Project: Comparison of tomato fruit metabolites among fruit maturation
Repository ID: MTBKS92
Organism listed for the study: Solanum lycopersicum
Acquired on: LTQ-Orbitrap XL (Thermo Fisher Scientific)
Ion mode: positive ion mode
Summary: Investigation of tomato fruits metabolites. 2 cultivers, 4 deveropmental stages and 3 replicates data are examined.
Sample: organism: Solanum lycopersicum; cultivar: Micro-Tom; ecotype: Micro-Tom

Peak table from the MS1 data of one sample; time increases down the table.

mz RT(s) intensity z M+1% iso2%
235.176 1679 4.1e4 - - -
163.133 1679 2.8e4 - - -
609.296 1679 2.8e4 - - -
101.060 1679 2.8e4 - - -
940.548 1687 7.3e4 1 55 17
368.021 1688 4.3e4 - - -
1123.678 1692 4.4e4 1 72 -
602.310 1695 2.4e5 1 31 -
235.174 1695 4.0e4 - - -
504.280 1697 7.5e4 1 32 -
586.249 1703 7.3e4 1 35 -
1084.590 1703 4.8e4 1 55 -
1069.579 1711 7.7e4 1 60 23
1086.606 1713 1.6e5 1 55 18
199.049 1713 2.7e4 - - -
214.180 1715 1.3e5 1 10 -
195.088 1717 2.5e5 - - -
171.102 1717 3.0e4 - - -
264.232 1719 3.5e4 - - -
547.299 1721 4.2e4 2 53 -
155.107 1723 4.1e4 - - -
158.003 1725 1.5e5 1 5 -
199.049 1731 2.9e4 - - -
596.364 1731 2.8e4 - - -
235.176 1733 4.0e4 - - -
378.045 1733 3.0e4 - - -
235.188 1735 2.9e4 - - -
235.184 1747 5.6e4 - - -
235.176 1747 4.8e4 - - -
609.296 1747 3.0e4 - - -
345.263 1747 2.9e4 - - -
235.186 1753 3.6e4 - - -
215.128 1759 2.8e4 - - -
169.086 1768 6.3e4 - - -
586.249 1770 3.8e4 - - -
441.205 1772 3.2e4 - - -
346.222 1772 3.1e4 - - -
637.338 1776 2.6e5 2 69 -
226.180 1776 2.0e5 1 16 -
392.228 1776 2.9e4 - - -
614.286 1778 3.3e4 1 46 -
123.080 1786 7.1e4 - - -
122.096 1786 6.1e4 - - -
232.191 1790 3.6e4 - - -
235.175 1790 3.4e4 - - -
171.149 1792 1.5e5 - - -
1146.754 1798 2.8e4 - - -
125.986 1802 7.5e4 - - -
199.180 1802 3.7e4 - - -
306.191 1802 3.1e4 - - -
602.311 1804 6.3e4 1 28 -
545.944 1814 3.1e4 - - -
739.426 1816 3.0e4 1 41 -
195.088 1824 2.2e5 - - -
199.039 1834 2.8e4 - - -
391.284 1836 9.8e4 - - -
227.128 1836 4.6e4 - - -
199.133 1836 3.6e4 - - -
376.233 1836 3.5e4 - - -
362.217 1836 3.5e4 - - -
195.088 1840 2.1e5 - - -
158.154 1840 3.6e4 - - -
602.310 1840 3.1e4 - - -
609.264 1840 3.0e4 - - -
380.228 1840 2.9e4 - - -
774.464 1842 1.1e5 1 45 11
201.008 1860 1.3e5 - - -
173.154 1862 5.6e4 - - -
294.264 1862 3.8e4 - - -
266.233 1864 6.7e4 - - -
235.175 1866 4.3e4 - - -
235.185 1868 5.1e4 - - -
195.088 1870 2.1e5 - - -
195.088 1884 2.1e5 - - -
834.909 1888 5.5e4 - - -
885.574 1898 6.5e4 - - -
882.581 1898 3.9e4 - - -
1104.228 1898 3.3e4 2 113 -
879.983 1898 3.2e4 - - -
189.735 1898 3.2e4 - - -
1093.030 1898 2.9e4 2 138 -
1093.779 1898 2.8e4 - - -
604.326 1898 2.7e4 - - -
1093.431 1898 2.7e4 - - -
818.412 1900 2.2e5 2 92 -
121.582 1900 6.4e4 - - -
885.976 1900 4.0e4 - - -
875.192 1900 3.1e4 - - -
541.281 1900 2.9e4 - - -
121.443 1901 2.9e5 - - -
121.527 1901 2.6e5 - - -
121.555 1901 1.6e5 - - -
121.416 1901 1.5e5 - - -
1106.466 1901 8.6e4 2 87 -
874.991 1901 6.4e4 - - -
1106.215 1901 5.9e4 2 148 -
885.775 1901 5.4e4 - - -
885.375 1901 5.4e4 1 39 -
882.381 1901 4.6e4 1 43 -
1102.473 1901 4.3e4 2 88 -
879.583 1901 4.3e4 - - -
879.383 1901 4.0e4 - - -
327.440 1901 3.9e4 - - -
1459.316 1901 3.5e4 - - -
577.896 1901 2.9e4 - - -
536.758 1903 1.4e5 - - -
1456.646 1903 1.4e5 3 202 -
1458.649 1903 1.1e5 - - -
1458.983 1903 7.6e4 - - -
834.407 1903 6.7e4 - - -
874.791 1903 5.5e4 - - -
874.591 1903 4.7e4 - - -
1098.978 1903 4.3e4 2 84 -
882.180 1903 3.6e4 1 38 -
577.764 1903 3.4e4 - - -
850.463 1903 3.3e4 - - -
189.738 1903 3.1e4 - - -
882.781 1903 3.0e4 - - -
1093.545 1903 2.8e4 - - -
199.033 1903 2.8e4 - - -
199.037 1903 2.7e4 - - -
875.391 1903 2.7e4 - - -
1098.729 1904 2.9e4 2 186 -
1135.764 1906 6.8e4 2 72 -
600.295 1906 5.7e4 1 36 -
327.449 1906 3.3e4 - - -
103.095 1906 2.9e4 - - -
537.260 1908 5.1e4 - - -
1135.514 1908 4.3e4 2 126 -
819.917 1908 3.1e4 - - -
199.039 1908 2.8e4 - - -
1107.242 1917 2.4e5 2 149 -
1106.991 1917 1.2e5 - - -
1107.993 1919 2.3e5 - - -
1475.987 1919 2.8e4 3 156 -
289.237 1923 3.5e4 - - -
235.176 1928 2.9e4 - - -
753.406 1944 3.2e4 1 42 -
235.175 1952 3.0e4 - - -
235.184 1963 3.5e4 - - -
273.254 1978 3.8e4 1 19 -
211.169 1978 3.4e4 - - -
235.175 1989 3.2e4 - - -
195.088 1995 2.0e5 - - -
577.359 1995 4.5e4 - - -
415.321 1996 2.7e4 - - -
235.187 1996 2.7e4 - - -
378.045 1998 2.8e4 - - -
235.175 2005 3.6e4 - - -
609.295 2013 3.3e4 - - -
625.254 2015 2.9e4 1 35 -
235.176 2023 3.9e4 - - -
304.175 2029 3.0e4 - - -
579.389 2049 2.9e5 1 41 7
1120.729 2055 6.6e4 - - -
235.176 2059 6.6e4 - - -
195.088 2063 2.1e5 - - -
378.044 2065 3.1e4 - - -
382.029 2067 6.1e4 - - -
235.184 2067 5.1e4 - - -
235.176 2069 4.1e4 - - -
240.196 2073 4.6e4 - - -
253.090 2089 2.8e4 - - -
167.013 2096 6.7e4 - - -
609.262 2107 2.8e4 1 25 -
235.188 2109 2.9e4 - - -
536.758 2131 5.1e4 2 44 -
371.279 2137 3.1e4 - - -
195.088 2139 2.1e5 - - -
182.985 2139 1.1e5 - - -
673.384 2149 5.0e4 1 33 -
235.175 2153 6.5e4 - - -
378.044 2153 3.1e4 - - -
577.373 2157 3.6e4 1 37 -
141.959 2163 8.9e4 - - -
609.296 2163 2.7e4 - - -
235.185 2169 5.0e4 - - -
387.180 2177 2.2e5 1 23 -
404.207 2179 2.0e5 1 25 -
432.238 2179 1.4e5 1 26 -
762.211 2179 4.9e4 1 41 96
200.237 2189 3.4e4 - - -
195.088 2206 2.1e5 - - -
102.091 2212 2.9e5 - - -
235.175 2212 4.8e4 - - -
378.045 2212 3.3e4 - - -
288.290 2214 2.7e4 - - -
235.184 2218 5.7e4 - - -
814.988 2238 3.7e4 - - -
137.096 2242 2.8e4 - - -
214.253 2248 7.8e4 1 17 -
640.317 2268 6.3e4 1 32 -
609.295 2280 3.6e4 1 34 -
536.758 2280 3.0e4 - - -
376.046 2280 3.0e4 - - -
254.211 2302 4.4e4 1 19 -
316.285 2306 3.2e4 - - -
235.176 2333 4.9e4 - - -
378.044 2335 2.9e4 - - -
235.184 2341 6.7e4 - - -
